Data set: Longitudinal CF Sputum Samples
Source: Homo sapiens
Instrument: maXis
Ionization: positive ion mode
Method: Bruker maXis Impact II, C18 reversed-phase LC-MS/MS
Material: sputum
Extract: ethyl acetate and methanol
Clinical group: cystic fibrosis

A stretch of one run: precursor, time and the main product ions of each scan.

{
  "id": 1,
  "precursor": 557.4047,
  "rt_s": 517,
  "mz": [135.1175,200.0364,207.1298,223.2173,266.9542,285.0103,291.1408,299.0595,299.2349,301.0571,311.3022,351.2368,355.0791,475.3683,509.3396,539.3883,541.3480,554.2609,557.4071],
  "intensity": [7,7,6,10,10,8,13,5,9,10,8,8,9,8,7,16,6,6,100]
}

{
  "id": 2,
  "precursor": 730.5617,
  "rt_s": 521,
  "mz": [184.0729,337.2740,338.2786,339.2868],
  "intensity": [100,17,5,11]
}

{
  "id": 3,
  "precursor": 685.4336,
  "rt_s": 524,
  "mz": [95.0881,181.0837,183.1029,184.0729,186.1229,209.0817,239.0472,255.0581,281.1378,321.2461,323.2254,379.2090,382.2279,423.0104,423.0421,426.3199,508.3710,552.3244,553.3405,589.2841,627.3814,649.7933,664.4446,685.4338],
  "intensity": [5,4,4,53,4,4,5,3,3,4,4,4,3,3,3,6,3,6,9,3,5,3,3,100]
}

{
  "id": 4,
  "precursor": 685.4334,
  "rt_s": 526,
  "mz": [86.0947,181.0489,184.0722,204.0818,267.0782,327.1696,337.2651,339.2765,366.1374,366.1630,383.2641,433.0725,439.2236,495.2574,496.2747,496.3970,498.3755,501.2564,521.4141,543.3886,552.3420,553.3322,571.3416,631.7650,665.4485,666.4559,683.5181,685.4377],
  "intensity": [10,7,82,6,5,6,5,8,5,7,5,8,6,6,5,7,6,8,6,5,8,8,7,5,7,6,6,100]
}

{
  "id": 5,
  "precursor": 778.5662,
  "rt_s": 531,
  "mz": [146.9823,184.0726,185.0770,337.2731,339.2904,385.2755,387.2911,389.2991,597.4824,723.4950,778.5682],
  "intensity": [11,100,5,4,6,5,8,10,5,8,4]
}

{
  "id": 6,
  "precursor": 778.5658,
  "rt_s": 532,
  "mz": [146.9836,184.0735,185.0788,361.2785,390.2756,575.5030,597.4832,599.4973,721.4819,723.4836],
  "intensity": [8,100,7,4,4,4,7,6,4,6]
}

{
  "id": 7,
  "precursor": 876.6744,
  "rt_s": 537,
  "mz": [133.0877,184.0735,311.1472,366.1365,671.6231,815.5897,817.6063,818.6125,819.6334,874.5936,874.6750,876.6797],
  "intensity": [4,100,4,4,6,8,15,6,5,4,13,24]
}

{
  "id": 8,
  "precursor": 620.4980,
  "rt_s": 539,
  "mz": [104.1075,125.1283,163.1570,184.0708,185.0779,193.1907,227.1409,265.2643,291.9351,299.1100,303.3062,307.9521,395.9558,539.9917,542.4083,558.0250,558.3882,559.0135,559.4221,617.5004,620.5040],
  "intensity": [72,33,25,54,30,20,28,26,21,22,19,18,20,22,25,36,25,24,21,42,100]
}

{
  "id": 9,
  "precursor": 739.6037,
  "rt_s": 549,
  "mz": [146.9827,184.0717,185.0798,186.0799,381.2933,599.4979,601.5193,682.4575,683.4994],
  "intensity": [5,100,10,6,17,6,7,4,8]
}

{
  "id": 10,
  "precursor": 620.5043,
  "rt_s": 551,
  "mz": [104.1101,126.0577,184.0715,216.0456,250.9729,271.1610,285.2319,324.2832,333.9465,351.9766,354.9328,393.9784,445.3631,496.0000,521.3524,540.0089,558.4039,603.5944,617.4618,617.5358,618.4704],
  "intensity": [21,21,66,20,14,16,25,28,20,23,15,22,22,16,14,64,16,14,100,15,34]
}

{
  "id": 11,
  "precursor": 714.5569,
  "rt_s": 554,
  "mz": [184.0738,337.2778,338.2781,339.2886,378.2772,575.5031,576.4977,577.5098,666.4781,703.5696,712.5372],
  "intensity": [100,6,5,5,8,10,4,7,17,13,5]
}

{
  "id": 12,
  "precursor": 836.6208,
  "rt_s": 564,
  "mz": [146.9789,165.0004,184.0715,185.0779,208.0007,361.3008,478.3263,629.5500,651.5588,652.5337,652.5901,653.5478,653.5989,725.5742,774.5131,775.5282,776.5889,777.6073,834.5387,834.5957,834.6552],
  "intensity": [15,5,100,18,11,4,4,8,8,10,7,7,5,4,4,8,14,9,4,22,5]
}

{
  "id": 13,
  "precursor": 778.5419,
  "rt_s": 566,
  "mz": [146.9806,184.0726,185.0767,337.2654,361.2728,387.2883,390.2757,575.4959,597.4827,599.5167,719.4619,721.4816,774.6353,778.5445],
  "intensity": [12,100,9,5,7,6,5,5,5,5,6,7,6,6]
}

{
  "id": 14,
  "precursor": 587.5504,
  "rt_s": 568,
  "mz": [124.9947,178.9977,184.0736,193.1216,203.1049,261.2577,267.1327,309.2813,529.3675,530.3641,587.5510],
  "intensity": [6,6,18,7,5,6,10,7,8,8,100]
}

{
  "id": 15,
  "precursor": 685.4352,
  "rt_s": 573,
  "mz": [146.9815,151.0795,159.1146,184.0734,301.1553,327.2239,328.3225,341.1446,439.2713,495.2697,496.2701,497.2694,501.4435,552.3141,552.3491,553.3333,554.3359,555.4040,569.4611,608.3884,609.3880,610.4062,614.3962,628.3882,644.4142,665.4551,685.4327],
  "intensity": [1,2,2,11,1,1,2,1,1,1,2,3,1,2,2,4,1,1,1,4,3,3,1,1,2,4,100]
}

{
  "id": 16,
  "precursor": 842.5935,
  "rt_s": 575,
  "mz": [135.1175,146.9837,177.1099,178.1178,184.0728,185.0754,373.3430,637.5651,639.5654,655.5663,657.5793,659.5381,659.5928,781.4924,783.5220,784.5452,785.5338,786.5776,787.5652,839.6471,840.6437,842.6051],
  "intensity": [4,5,4,5,100,17,4,4,4,18,4,4,7,4,10,6,12,7,14,11,7,8]
}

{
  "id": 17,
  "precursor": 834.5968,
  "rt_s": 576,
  "mz": [146.9829,184.0725,185.0758,236.2344,254.2469,264.2690,265.2720,474.4679,492.4747,493.4783,651.5264,652.5433,653.5493,653.5948,775.5230,776.5132,776.5971,777.5460,816.5757,817.5818,832.5909,834.5988],
  "intensity": [12,100,7,22,6,22,9,9,42,10,7,5,6,5,7,4,5,4,10,4,6,15]
}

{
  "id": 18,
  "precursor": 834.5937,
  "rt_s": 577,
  "mz": [146.9818,184.0726,185.0784,236.2368,237.2392,254.2492,264.2682,265.2685,282.2767,462.4682,474.4645,475.4686,492.4763,493.4774,494.4795,651.5372,654.5246,776.5949,816.5809,817.5782,818.5966,832.5884,834.6039],
  "intensity": [7,83,5,41,12,7,64,10,7,7,17,11,100,33,7,6,6,8,22,10,5,5,18]
}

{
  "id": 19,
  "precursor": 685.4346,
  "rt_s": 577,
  "mz": [135.1282,146.9811,184.0737,195.0954,293.1662,440.2118,481.4798,495.2595,496.2655,497.2675,510.4846,552.3309,553.3362,554.3257,589.6039,607.1171,608.3784,609.3937,613.3419,664.4427,683.4355,685.4359],
  "intensity": [2,4,12,2,2,2,2,2,4,7,3,5,4,2,2,2,2,3,2,3,2,100]
}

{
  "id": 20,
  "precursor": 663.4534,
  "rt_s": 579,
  "mz": [141.0537,171.1152,184.0747,184.1105,227.1152,365.1876,439.1967,495.2665,496.2717,497.2790,551.3266,551.3862,552.3273,553.3258,556.7661,604.4258,607.3887,608.3500,609.3910,645.4576,661.4713],
  "intensity": [8,9,49,9,9,9,22,100,31,9,22,10,17,5,7,5,33,5,8,6,6]
}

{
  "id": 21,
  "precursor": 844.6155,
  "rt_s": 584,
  "mz": [86.0999,107.0889,146.9821,184.0735,185.0748,659.5859,661.5516,663.5735,784.5317,785.5384,786.4913,787.5431,788.5606,789.5701,842.5928,844.6229],
  "intensity": [5,4,15,100,5,5,6,7,6,14,4,9,4,7,7,12]
}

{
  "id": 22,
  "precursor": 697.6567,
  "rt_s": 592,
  "mz": [95.0861,105.0708,107.0482,107.0842,124.9968,153.0941,155.0096,184.0741,184.1200,185.0733,186.0737,195.0932,220.2211,225.1018,266.2876,279.2665,280.2721,284.2991,290.9940,301.1028,310.1310,337.2737,337.3491,338.2875,339.2882,360.3196,364.2660,438.3021],
  "intensity": [9,8,9,6,6,7,11,63,9,8,8,9,8,7,7,19,7,6,6,6,6,100,6,17,6,10,14,10]
}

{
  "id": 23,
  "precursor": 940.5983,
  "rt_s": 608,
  "mz": [220.1710,417.1766,471.2343,473.2386,490.2549,528.3394,529.3090,529.3513,530.2880,565.2276,584.3605,585.3581,639.3196,640.4189,676.3311,678.3629,694.3619,746.5306,750.4353,752.4418,756.5455,769.6053,783.5015,804.5718,937.5916,938.0930,938.5938,940.6021],
  "intensity": [4,3,5,6,4,3,10,3,3,3,3,4,3,3,4,7,7,3,3,3,5,3,4,3,3,3,5,100]
}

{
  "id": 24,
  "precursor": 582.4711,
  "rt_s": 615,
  "mz": [81.0690,102.0942,111.0600,115.0375,120.9746,123.1176,128.1039,173.1516,209.0743,281.2925,282.2763,283.3095,298.3040,299.3025,311.2960,328.3281,349.3047,368.3498,369.3547,376.1832,391.2039,393.2970,394.3609,395.3556,538.5593,580.5344,580.8571,582.4663],
  "intensity": [10,11,7,6,7,8,10,8,11,11,34,9,7,15,21,8,6,100,27,7,7,8,12,13,7,6,6,11]
}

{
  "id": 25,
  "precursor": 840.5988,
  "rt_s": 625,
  "mz": [109.1026,146.9825,184.0729,185.0781,291.2019,783.5014,785.5574,836.6089,837.6003,837.6537,840.5929],
  "intensity": [4,14,100,12,4,4,6,6,4,5,4]
}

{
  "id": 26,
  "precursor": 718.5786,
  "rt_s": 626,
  "mz": [184.0728,264.2683,282.2776,300.2870,301.2914,318.2981,339.2892,520.5109,538.5209,539.5192,556.5278,557.5336,577.5159],
  "intensity": [100,8,17,10,4,8,4,4,38,14,12,5,8]
}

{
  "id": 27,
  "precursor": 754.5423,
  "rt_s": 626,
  "mz": [146.9818,184.0734,337.2686,338.2740,339.2910,361.2739,362.2735,363.2834,364.2918,389.2961,390.3069,392.2895,455.1888,549.4894,550.4963,551.5057,571.4691,572.4671,573.4898,574.4877,611.5414,612.5369,691.4793,695.4603,696.4701,697.4731,751.5099,754.5426],
  "intensity": [69,100,28,7,7,17,11,15,11,12,7,10,18,19,9,18,31,11,21,9,13,9,9,23,10,23,15,38]
}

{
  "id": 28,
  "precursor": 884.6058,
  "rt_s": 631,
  "mz": [157.1231,184.0727,185.0792,274.1863,301.2908,309.2808,814.4995,817.5857,821.6513,852.6694,868.6619,880.7557,882.0496,884.6064],
  "intensity": [1,9,2,1,1,1,1,1,1,1,1,1,1,100]
}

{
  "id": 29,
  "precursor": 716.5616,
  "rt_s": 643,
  "mz": [184.0713,185.0770,252.2657,264.2668,265.2688,282.2821,339.2881,506.4847,518.4904,536.4921,577.5162],
  "intensity": [100,6,15,39,10,5,5,5,7,5,7]
}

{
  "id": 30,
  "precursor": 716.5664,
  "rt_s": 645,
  "mz": [184.0735,264.2675,265.2722,577.5151,578.5188],
  "intensity": [100,16,4,10,5]
}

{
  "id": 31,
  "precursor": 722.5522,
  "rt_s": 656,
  "mz": [184.0724,185.0742,542.4838,720.5807,722.5521],
  "intensity": [59,3,3,3,100]
}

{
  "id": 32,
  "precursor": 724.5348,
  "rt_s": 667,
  "mz": [105.0737,124.9977,146.9812,164.0052,184.0733,185.0765,273.6983,337.2707,338.2787,420.2592,500.4838,523.4686,540.4760,541.4800,542.4841,543.4836,545.4504,664.4620,665.4582,666.4761,668.4944,669.4450,679.4730,681.4827,683.4883,721.6031,722.4951,724.5455],
  "intensity": [9,14,15,8,100,28,9,34,13,8,10,23,25,8,16,9,33,9,15,17,22,42,15,9,9,8,8,10]
}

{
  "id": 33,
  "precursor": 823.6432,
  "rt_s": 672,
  "mz": [86.0985,146.9814,184.0717,640.5048,697.4756,754.5316,756.5540,757.5494,820.6264,823.6401],
  "intensity": [7,8,100,4,9,6,20,11,7,4]
}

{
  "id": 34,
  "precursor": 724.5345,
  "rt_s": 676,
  "mz": [135.1168,143.0119,146.9861,164.0076,184.0734,185.0759,186.0800,261.2635,263.2388,279.2654,280.2713,337.2743,339.2934,392.2805,417.2305,478.3282,500.3031,523.4829,540.4766,542.5035,561.5186,664.4620,665.4766,666.4880,667.4872,669.4470,679.4778,681.4870],
  "intensity": [11,7,11,18,100,27,6,7,6,6,9,17,6,6,6,6,6,6,28,16,13,11,9,8,6,13,7,9]
}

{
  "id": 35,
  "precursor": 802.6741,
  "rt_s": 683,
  "mz": [111.1317,146.9778,147.1206,164.0077,184.0725,185.0815,186.0823,385.2720,416.3154,597.4954,601.5339,621.4871,623.5015,659.5779,745.4696,746.4864,747.4903,757.5358,800.5535,800.6456,802.6655],
  "intensity": [5,7,4,9,100,6,4,8,5,4,5,10,9,4,5,5,15,5,5,5,7]
}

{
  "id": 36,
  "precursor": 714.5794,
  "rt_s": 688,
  "mz": [121.0979,138.1033,146.9792,147.1158,177.1101,184.0732,185.0741,195.0034,207.1801,264.2692,278.2858,282.2777,293.2725,339.2993,350.2046,370.3551,516.5076,534.5309,535.5247,577.5320,601.5396,711.5656,712.4730,712.5732],
  "intensity": [6,7,10,6,5,100,7,6,7,27,5,12,8,9,5,5,10,13,8,5,5,20,7,8]
}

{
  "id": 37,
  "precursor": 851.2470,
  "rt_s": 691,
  "mz": [146.9788,149.0430,184.0725,185.0758,299.0582,300.0584,355.0688,356.0741,357.0709,359.0224,371.0938,373.0947,429.0866,430.0825,445.1268,519.1376,721.4733,722.4865,780.5472,781.5494,782.5682,782.6533,783.5701,788.5580,790.6124,791.5871,848.6554,849.6417],
  "intensity": [7,6,100,12,14,10,36,12,11,14,20,9,12,7,7,5,10,5,20,9,25,5,7,6,5,5,7,7]
}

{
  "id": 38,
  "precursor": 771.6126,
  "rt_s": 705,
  "mz": [146.9797,184.0730,185.0753,195.0035,627.5256,731.4938],
  "intensity": [14,100,10,7,5,5]
}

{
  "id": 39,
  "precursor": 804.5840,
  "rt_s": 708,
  "mz": [131.0835,146.9848,149.1342,161.0775,164.0114,165.0017,184.0726,186.0712,204.1926,314.2810,335.3366,361.2660,385.2745,389.3113,472.3499,502.3491,601.5203,623.4995,625.5227,626.5588,661.5546,699.4681,747.4839,748.4820,748.5702,749.5019,801.5972,802.5547],
  "intensity": [5,30,5,4,11,6,100,5,5,4,4,12,16,9,5,5,12,35,5,4,5,4,25,6,6,4,6,6]
}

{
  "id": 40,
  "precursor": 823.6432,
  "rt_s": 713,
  "mz": [146.9838,184.0711,185.0742,697.4729,756.5461,763.5517,765.5787,820.6202,823.6326],
  "intensity": [10,100,6,4,12,5,5,8,8]
}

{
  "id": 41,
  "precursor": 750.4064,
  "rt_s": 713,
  "mz": [184.0731,185.0766,307.2942,361.2741,385.2716,392.2972,571.4601,611.5347,709.3789,710.3798,711.3761,712.3741],
  "intensity": [59,4,7,26,4,5,4,4,100,34,40,14]
}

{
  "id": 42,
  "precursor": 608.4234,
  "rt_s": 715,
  "mz": [123.1112,141.0966,233.2212,237.1515,267.2841,310.3102,337.1912,341.3184,405.2927,419.3060,433.3781,454.3401,546.4915,608.4189],
  "intensity": [6,6,7,7,6,12,5,4,6,6,4,5,4,100]
}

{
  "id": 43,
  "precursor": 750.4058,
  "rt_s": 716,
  "mz": [184.0733,361.2713,362.2752,392.2916,709.3785,710.3830,711.3786,712.3845],
  "intensity": [32,15,4,5,100,48,40,15]
}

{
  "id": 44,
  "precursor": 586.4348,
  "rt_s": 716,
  "mz": [110.1096,137.1061,195.1821,309.1211,363.1736,397.2171,418.2408,419.2445,420.2461,424.4716,474.3167,475.3138,530.3726,531.3815,586.4399],
  "intensity": [9,4,7,5,5,5,28,5,4,5,100,27,24,12,22]
}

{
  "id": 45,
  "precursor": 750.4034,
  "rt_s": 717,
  "mz": [184.0737,361.2768,392.2895,709.3781,710.3824,711.3785,712.3814],
  "intensity": [25,7,6,100,50,57,20]
}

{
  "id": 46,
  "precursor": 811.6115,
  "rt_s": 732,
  "mz": [95.0876,146.9806,184.0723,184.1269,185.0750,604.5221,605.5463,624.4985,625.5081,627.5317,628.5290,748.4716,749.4986,750.5222,751.5168,784.6097,807.5736,808.5883,809.5795,811.6025],
  "intensity": [4,27,100,6,6,5,7,10,10,5,12,4,18,6,15,5,9,13,17,8]
}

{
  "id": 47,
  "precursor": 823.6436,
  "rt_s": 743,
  "mz": [146.9832,179.1429,184.0728,184.1114,185.0732,253.2718,330.1924,461.4281,536.4215,543.3704,573.4779,637.5632,638.5404,756.5444,757.5626,758.5668,760.5361,761.5429,762.5563,763.6046,780.6257,783.5309,820.6205,821.6182],
  "intensity": [9,4,100,6,11,5,4,4,4,5,5,6,4,25,10,10,7,6,4,4,5,5,4,8]
}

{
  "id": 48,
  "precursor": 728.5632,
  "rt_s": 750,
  "mz": [135.1159,156.0106,165.0501,173.0750,175.1521,184.0729,196.0686,245.2370,247.2393,285.2337,306.2878,337.2760,339.2790,363.2733,382.1900,392.2873,411.2013,438.2935,455.2254,523.4558,524.4817,533.3505,587.5343,591.5695,663.4961,668.4968,669.4696,670.4516],
  "intensity": [9,7,15,8,9,100,8,10,9,7,8,23,7,7,10,19,8,9,7,15,8,9,8,12,9,9,12,17]
}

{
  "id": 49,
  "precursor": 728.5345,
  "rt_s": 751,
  "mz": [81.0746,121.1175,123.1205,124.0875,146.9814,184.0739,205.1902,213.1633,263.1265,264.2610,281.1317,307.3031,337.1950,337.2770,338.2751,339.2835,377.1892,393.3054,524.4594,547.4756,560.5106,562.7592,585.5199,590.5583,667.4854,668.4199,669.4456,670.4880],
  "intensity": [5,5,4,4,19,100,4,5,5,4,5,7,6,20,8,10,5,4,5,4,5,5,5,4,6,5,12,4]
}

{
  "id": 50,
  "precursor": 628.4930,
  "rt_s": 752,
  "mz": [131.0771,169.0946,209.0716,227.0900,253.0974,254.1052,255.1189,266.2894,267.2954,287.1176,323.2944,397.1864,440.2760,517.4941,560.5046,561.5188,562.5027,585.5037,591.4915,625.5372],
  "intensity": [6,5,4,6,6,5,7,8,5,4,5,4,5,5,100,31,11,4,4,5]
}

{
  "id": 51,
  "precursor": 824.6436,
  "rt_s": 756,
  "mz": [164.0046,167.9808,184.0725,185.0757,314.1649,466.2437,557.2634,572.4988,574.4772,623.4863,639.5364,685.5654,697.4839,756.5370,756.5871,757.5538,758.5616,758.7130,760.5453,762.5482,765.4613,765.5789,767.4858,769.4727,805.4015,809.5846,822.5421,822.6247],
  "intensity": [9,8,100,15,6,6,8,9,6,13,6,7,6,24,9,9,9,7,8,8,8,8,16,17,7,7,9,12]
}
